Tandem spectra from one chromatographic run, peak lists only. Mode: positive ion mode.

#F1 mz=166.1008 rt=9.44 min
m/e | intensity
:-: | :-:
81.042 | 4
83.059 | 4
85.087 | 2
107.061 | 4
123.092 | 3
124.088 | 81
125.071 | 4
125.090 | 8
148.087 | 3
166.097 | 100

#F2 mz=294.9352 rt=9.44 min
m/e | intensity
:-: | :-:
90.977 | 64
107.060 | 7
123.039 | 8
158.943 | 8
158.964 | 100
201.124 | 9
226.956 | 21
227.025 | 8
228.965 | 9
254.147 | 8

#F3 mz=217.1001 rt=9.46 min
m/e | intensity
:-: | :-:
80.943 | 62
82.944 | 79
90.977 | 100
105.002 | 45
113.055 | 43
174.102 | 38
175.016 | 36
176.078 | 40
198.119 | 49
203.062 | 40

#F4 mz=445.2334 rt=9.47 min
m/e | intensity
:-: | :-:
179.070 | 11
226.951 | 13
247.178 | 13
331.940 | 22
359.158 | 13
399.237 | 22
443.228 | 32
443.294 | 23
443.337 | 100
445.235 | 95

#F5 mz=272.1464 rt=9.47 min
m/e | intensity
:-: | :-:
99.047 | 12
107.086 | 17
135.001 | 18
148.086 | 44
171.065 | 12
206.048 | 10
230.140 | 100
231.125 | 33
270.154 | 11
270.312 | 11

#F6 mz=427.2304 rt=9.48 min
m/e | intensity
:-: | :-:
158.964 | 40
165.089 | 40
222.955 | 26
226.950 | 49
295.150 | 38
344.162 | 27
387.058 | 29
425.221 | 67
425.281 | 49
427.235 | 100

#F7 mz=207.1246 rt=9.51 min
m/e | intensity
:-: | :-:
83.059 | 14
125.067 | 11
147.078 | 9
148.089 | 14
150.066 | 21
165.112 | 44
166.094 | 16
166.118 | 26
190.100 | 12
207.126 | 100

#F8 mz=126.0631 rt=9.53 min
m/e | intensity
:-: | :-:
84.044 | 35
85.036 | 11
126.066 | 100

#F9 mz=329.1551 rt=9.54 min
m/e | intensity
:-: | :-:
90.977 | 49
108.985 | 7
138.059 | 7
158.963 | 17
183.060 | 12
207.120 | 19
255.124 | 8
270.979 | 7
327.310 | 6
329.158 | 100

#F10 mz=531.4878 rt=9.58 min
m/e | intensity
:-: | :-:
90.976 | 13
158.965 | 9
226.950 | 28
263.956 | 4
314.147 | 4
331.942 | 3
362.923 | 3
528.478 | 3
529.462 | 3
531.487 | 100

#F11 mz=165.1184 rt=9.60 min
m/e | intensity
:-: | :-:
107.055 | 4
123.094 | 3
124.086 | 100
125.074 | 6
146.070 | 5
148.075 | 4
149.080 | 4

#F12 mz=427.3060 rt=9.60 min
m/e | intensity
:-: | :-:
90.974 | 21
101.076 | 13
181.082 | 9
221.118 | 8
226.951 | 37
289.111 | 9
299.108 | 8
425.213 | 14
425.277 | 9
427.303 | 100

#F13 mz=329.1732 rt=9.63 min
m/e | intensity
:-: | :-:
80.020 | 29
90.977 | 100
105.006 | 30
119.008 | 29
137.055 | 43
165.108 | 40
207.123 | 30
255.118 | 53
302.820 | 29
327.182 | 27

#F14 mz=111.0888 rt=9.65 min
m/e | intensity
:-: | :-:
106.016 | 6
111.091 | 100

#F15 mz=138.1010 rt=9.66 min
m/e | intensity
:-: | :-:
79.053 | 4
80.944 | 2
97.078 | 3
98.056 | 4
111.080 | 2
138.101 | 100

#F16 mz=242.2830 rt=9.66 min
m/e | intensity
:-: | :-:
85.100 | 67
107.962 | 44
127.123 | 51
175.955 | 100
176.115 | 72
177.002 | 37
201.115 | 40
204.080 | 44
228.116 | 37

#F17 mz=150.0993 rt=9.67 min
m/e | intensity
:-: | :-:
80.947 | 4
82.941 | 6
93.087 | 7
108.083 | 5
110.085 | 4
133.080 | 5
150.101 | 100

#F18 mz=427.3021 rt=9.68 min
m/e | intensity
:-: | :-:
90.975 | 17
184.905 | 5
190.021 | 7
226.950 | 14
227.985 | 5
321.168 | 6
359.027 | 6
425.255 | 10
425.318 | 6
427.304 | 100

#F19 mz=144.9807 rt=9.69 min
m/e | intensity
:-: | :-:
85.040 | 3
104.045 | 2
121.966 | 100
123.965 | 4
131.963 | 12
132.963 | 3
133.959 | 2
144.982 | 35

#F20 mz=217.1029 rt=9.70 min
m/e | intensity
:-: | :-:
80.948 | 11
90.976 | 11
147.094 | 2
148.008 | 3
160.077 | 3
173.087 | 4
174.104 | 3
175.121 | 2
189.137 | 3
217.103 | 100

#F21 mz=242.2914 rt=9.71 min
m/e | intensity
:-: | :-:
90.957 | 88
153.967 | 84
174.999 | 68
175.948 | 80
186.137 | 100
195.964 | 84
201.075 | 80
223.115 | 68
228.896 | 88
240.155 | 88

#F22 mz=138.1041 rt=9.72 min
m/e | intensity
:-: | :-:
98.069 | 9
121.034 | 6
122.057 | 5
123.056 | 6
138.102 | 100

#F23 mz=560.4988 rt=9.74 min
m/e | intensity
:-: | :-:
158.966 | 100
227.123 | 44
255.117 | 49
295.896 | 53
393.158 | 43
468.883 | 51
493.048 | 53
515.312 | 76
557.371 | 81
558.306 | 46

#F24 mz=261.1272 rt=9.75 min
m/e | intensity
:-: | :-:
90.975 | 14
122.081 | 5
126.028 | 16
128.066 | 8
158.957 | 7
161.094 | 6
221.078 | 4
243.166 | 9
245.153 | 5
261.130 | 100

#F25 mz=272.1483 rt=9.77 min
m/e | intensity
:-: | :-:
120.053 | 7
135.003 | 13
148.048 | 8
190.966 | 10
228.104 | 7
229.128 | 8
230.140 | 36
270.276 | 20
270.323 | 7
272.151 | 100

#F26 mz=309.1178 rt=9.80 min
m/e | intensity
:-: | :-:
125.026 | 83
164.003 | 36
168.039 | 43
195.969 | 80
213.981 | 59
263.964 | 100
270.271 | 56
307.108 | 45
307.191 | 51
307.228 | 52

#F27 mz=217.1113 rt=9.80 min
m/e | intensity
:-: | :-:
80.948 | 100
90.977 | 58
136.105 | 45
148.006 | 51
161.096 | 28
162.109 | 28
173.989 | 35
175.100 | 31
176.083 | 36
198.103 | 42

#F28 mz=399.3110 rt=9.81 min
m/e | intensity
:-: | :-:
182.097 | 9
207.096 | 6
211.117 | 6
218.917 | 9
285.790 | 7
299.276 | 7
353.244 | 10
380.326 | 6
397.183 | 7
399.309 | 100

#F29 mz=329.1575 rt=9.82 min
m/e | intensity
:-: | :-:
83.010 | 13
90.977 | 42
123.041 | 11
124.088 | 12
148.090 | 10
158.960 | 18
253.106 | 12
255.102 | 9
327.167 | 9
329.157 | 100

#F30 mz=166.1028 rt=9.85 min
m/e | intensity
:-: | :-:
81.040 | 3
83.058 | 4
84.045 | 3
123.089 | 6
124.087 | 100
125.079 | 5
126.079 | 3
138.099 | 3
148.089 | 11
149.086 | 4

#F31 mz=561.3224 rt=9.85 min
m/e | intensity
:-: | :-:
90.976 | 14
254.049 | 13
264.271 | 11
380.919 | 10
515.312 | 21
546.529 | 11
559.376 | 100
559.513 | 71
559.597 | 16
561.321 | 73

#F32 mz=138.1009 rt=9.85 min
m/e | intensity
:-: | :-:
97.075 | 4
121.080 | 5
138.103 | 100

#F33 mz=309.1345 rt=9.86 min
m/e | intensity
:-: | :-:
80.944 | 8
101.074 | 11
149.129 | 9
152.965 | 10
156.989 | 10
253.148 | 9
307.153 | 20
307.189 | 9
307.237 | 11
309.131 | 100

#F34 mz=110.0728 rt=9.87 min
m/e | intensity
:-: | :-:
108.518 | 16
110.070 | 100

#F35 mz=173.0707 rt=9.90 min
m/e | intensity
:-: | :-:
129.137 | 34
130.060 | 100
131.079 | 79

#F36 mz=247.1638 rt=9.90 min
m/e | intensity
:-: | :-:
90.989 | 5
123.094 | 5
124.087 | 100
125.087 | 13
148.085 | 4
172.029 | 4
179.047 | 5
195.971 | 6
204.117 | 4
247.164 | 18

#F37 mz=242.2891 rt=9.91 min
m/e | intensity
:-: | :-:
85.101 | 32
90.977 | 100
106.951 | 44
107.967 | 60
113.123 | 40
158.086 | 41
174.022 | 32
186.098 | 82
213.977 | 33
240.133 | 40

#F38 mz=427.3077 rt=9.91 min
m/e | intensity
:-: | :-:
90.977 | 17
158.959 | 14
190.911 | 10
226.949 | 40
230.089 | 12
235.139 | 11
237.102 | 10
424.028 | 10
425.208 | 21
427.303 | 100

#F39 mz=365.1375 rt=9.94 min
m/e | intensity
:-: | :-:
90.976 | 33
104.007 | 6
152.963 | 8
158.966 | 48
162.998 | 7
226.952 | 26
293.149 | 7
323.046 | 6
363.177 | 15
365.136 | 100

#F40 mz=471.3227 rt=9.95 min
m/e | intensity
:-: | :-:
115.053 | 8
148.010 | 8
162.995 | 11
191.017 | 8
263.126 | 9
307.188 | 12
411.271 | 9
468.317 | 8
469.310 | 9
471.327 | 100

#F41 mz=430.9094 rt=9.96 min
m/e | intensity
:-: | :-:
90.977 | 16
106.951 | 10
158.965 | 28
162.995 | 11
226.951 | 100
229.023 | 10
345.239 | 10
428.223 | 9
428.304 | 28
429.287 | 74

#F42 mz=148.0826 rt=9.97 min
m/e | intensity
:-: | :-:
104.045 | 2
107.061 | 3
123.964 | 100
133.960 | 7
134.961 | 3
148.087 | 18

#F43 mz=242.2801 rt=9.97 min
m/e | intensity
:-: | :-:
85.101 | 100
87.976 | 34
90.978 | 36
105.004 | 49
107.966 | 85
128.080 | 41
133.069 | 46
173.967 | 41
175.954 | 36
195.969 | 73

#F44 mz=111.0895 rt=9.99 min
m/e | intensity
:-: | :-:
106.013 | 5
109.070 | 4
111.091 | 100

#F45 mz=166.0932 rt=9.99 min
m/e | intensity
:-: | :-:
83.061 | 6
95.056 | 2
109.075 | 2
121.073 | 2
123.091 | 5
124.086 | 100
125.071 | 8
148.084 | 8
149.076 | 4
150.081 | 2

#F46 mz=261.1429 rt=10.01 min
m/e | intensity
:-: | :-:
90.975 | 100
134.069 | 20
137.090 | 18
138.101 | 27
148.008 | 17
177.080 | 23
212.954 | 17
216.073 | 17
259.176 | 18
259.219 | 18

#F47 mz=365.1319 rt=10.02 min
m/e | intensity
:-: | :-:
90.975 | 100
158.965 | 55
163.009 | 18
171.069 | 15
179.104 | 17
182.057 | 11
191.027 | 14
226.946 | 51
291.165 | 18
363.182 | 19

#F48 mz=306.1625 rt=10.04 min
m/e | intensity
:-: | :-:
87.979 | 68
90.977 | 62
134.985 | 57
150.975 | 72
163.076 | 49
169.035 | 68
170.031 | 100
171.039 | 55
187.117 | 60
304.301 | 100

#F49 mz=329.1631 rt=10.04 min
m/e | intensity
:-: | :-:
90.960 | 7
90.979 | 16
149.058 | 12
158.967 | 22
165.115 | 17
169.084 | 9
256.122 | 9
284.143 | 9
327.181 | 9
329.159 | 100

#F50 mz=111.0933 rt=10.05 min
m/e | intensity
:-: | :-:
83.061 | 4
97.001 | 5
97.008 | 7
111.092 | 100

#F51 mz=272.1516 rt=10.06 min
m/e | intensity
:-: | :-:
106.081 | 9
132.990 | 11
148.082 | 8
189.110 | 13
222.089 | 9
230.141 | 77
231.130 | 13
254.080 | 8
270.280 | 22
272.151 | 100

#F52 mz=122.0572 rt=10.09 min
m/e | intensity
:-: | :-:
121.968 | 74
122.057 | 11
122.096 | 100

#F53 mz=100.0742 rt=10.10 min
m/e | intensity
:-: | :-:
83.056 | 2
83.067 | 4
100.075 | 100

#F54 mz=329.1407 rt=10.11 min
m/e | intensity
:-: | :-:
90.973 | 93
109.089 | 43
158.962 | 100
172.991 | 40
181.096 | 79
207.126 | 66
247.046 | 48
290.134 | 48
303.035 | 43
327.216 | 55

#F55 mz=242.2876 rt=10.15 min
m/e | intensity
:-: | :-:
107.976 | 9
160.114 | 5
161.102 | 7
200.111 | 6
201.111 | 5
213.983 | 5
214.132 | 6
242.284 | 100

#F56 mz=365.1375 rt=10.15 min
m/e | intensity
:-: | :-:
90.976 | 24
147.119 | 8
158.958 | 12
163.004 | 6
226.951 | 12
275.156 | 7
363.116 | 7
363.178 | 10
363.260 | 7
365.136 | 100

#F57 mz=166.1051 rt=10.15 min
m/e | intensity
:-: | :-:
83.052 | 2
85.084 | 2
124.088 | 100
125.067 | 7
125.085 | 9
126.059 | 3
138.095 | 2
148.083 | 9
149.092 | 3
151.008 | 3

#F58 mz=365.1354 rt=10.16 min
m/e | intensity
:-: | :-:
90.975 | 25
125.023 | 4
141.037 | 4
158.965 | 15
226.953 | 19
233.077 | 6
265.175 | 4
347.183 | 4
363.188 | 6
365.138 | 100

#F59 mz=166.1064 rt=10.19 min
m/e | intensity
:-: | :-:
83.058 | 5
84.023 | 3
107.058 | 4
122.070 | 3
124.087 | 100
125.078 | 14
138.098 | 3
148.087 | 4
149.083 | 4
161.993 | 3

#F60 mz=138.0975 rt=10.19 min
m/e | intensity
:-: | :-:
80.948 | 100

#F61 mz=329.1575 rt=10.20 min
m/e | intensity
:-: | :-:
87.976 | 10
90.974 | 6
127.090 | 13
149.057 | 7
183.060 | 8
193.093 | 8
207.124 | 26
255.119 | 28
283.121 | 9
329.158 | 100

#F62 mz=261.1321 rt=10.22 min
m/e | intensity
:-: | :-:
90.971 | 9
125.034 | 7
126.023 | 6
133.062 | 4
134.072 | 5
158.962 | 14
189.087 | 7
202.127 | 5
259.111 | 7
261.130 | 100

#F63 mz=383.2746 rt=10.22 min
m/e | intensity
:-: | :-:
149.014 | 9
190.022 | 11
197.075 | 11
216.921 | 10
237.104 | 18
257.998 | 9
313.179 | 10
381.138 | 24
381.194 | 30
383.275 | 100

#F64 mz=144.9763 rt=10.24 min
m/e | intensity
:-: | :-:
82.909 | 1
85.040 | 3
121.936 | 1
121.966 | 100
122.967 | 2
123.963 | 6
131.961 | 11
140.968 | 2

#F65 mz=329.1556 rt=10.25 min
m/e | intensity
:-: | :-:
90.976 | 13
158.964 | 9
183.102 | 8
191.014 | 6
197.081 | 8
207.125 | 7
231.090 | 6
261.045 | 6
327.133 | 6
329.154 | 100

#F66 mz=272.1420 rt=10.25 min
m/e | intensity
:-: | :-:
101.070 | 11
109.075 | 12
124.087 | 17
125.023 | 20
148.086 | 22
151.816 | 26
216.147 | 11
230.139 | 100
231.135 | 33
270.276 | 56

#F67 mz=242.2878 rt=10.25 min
m/e | intensity
:-: | :-:
90.972 | 64
106.947 | 67
150.097 | 72
158.072 | 62
171.091 | 64
185.080 | 69
196.980 | 100
198.111 | 67
200.078 | 74
200.098 | 56

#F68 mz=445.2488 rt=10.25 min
m/e | intensity
:-: | :-:
101.068 | 17
197.078 | 18
205.152 | 15
331.914 | 16
341.201 | 27
399.241 | 30
443.191 | 16
443.237 | 53
443.301 | 35
443.335 | 100

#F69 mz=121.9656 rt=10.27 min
m/e | intensity
:-: | :-:
120.083 | 7
121.966 | 100

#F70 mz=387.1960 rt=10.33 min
m/e | intensity
:-: | :-:
124.088 | 9
168.040 | 7
169.033 | 8
198.082 | 8
237.113 | 7
239.000 | 9
319.159 | 8
341.194 | 18
385.262 | 20
387.197 | 100

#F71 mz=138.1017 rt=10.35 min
m/e | intensity
:-: | :-:
81.057 | 10
83.062 | 19
138.103 | 100

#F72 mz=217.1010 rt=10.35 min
m/e | intensity
:-: | :-:
80.947 | 77
82.945 | 100
105.985 | 42
108.068 | 44
148.009 | 44
163.103 | 50
177.104 | 40
177.124 | 40
201.084 | 60
210.152 | 62

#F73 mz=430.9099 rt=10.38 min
m/e | intensity
:-: | :-:
90.973 | 18
123.040 | 9
135.003 | 13
158.964 | 35
167.037 | 10
226.952 | 100
228.956 | 9
428.305 | 24
429.277 | 60
429.308 | 30

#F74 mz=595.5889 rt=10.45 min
m/e | intensity
:-: | :-:
170.027 | 18
195.970 | 23
217.950 | 18
226.952 | 33
283.278 | 17
362.930 | 20
368.948 | 32
386.963 | 22
504.927 | 100
593.400 | 19

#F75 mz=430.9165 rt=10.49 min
m/e | intensity
:-: | :-:
90.977 | 44
158.963 | 14
226.950 | 100
227.090 | 8
241.045 | 9
343.091 | 11
381.190 | 8
428.258 | 7
428.307 | 22
429.280 | 50

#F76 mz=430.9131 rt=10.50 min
m/e | intensity
:-: | :-:
90.976 | 36
158.964 | 26
190.025 | 7
226.919 | 11
226.952 | 100
257.162 | 8
267.092 | 7
387.088 | 7
428.306 | 24
429.287 | 55

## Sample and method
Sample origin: Homo sapiens
Mass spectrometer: impact
Clinical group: healthy
Extract: ethanol-water (9:1)
Time: day 18
Material: feces
Method: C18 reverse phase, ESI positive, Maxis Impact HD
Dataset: Malawi Legume Study
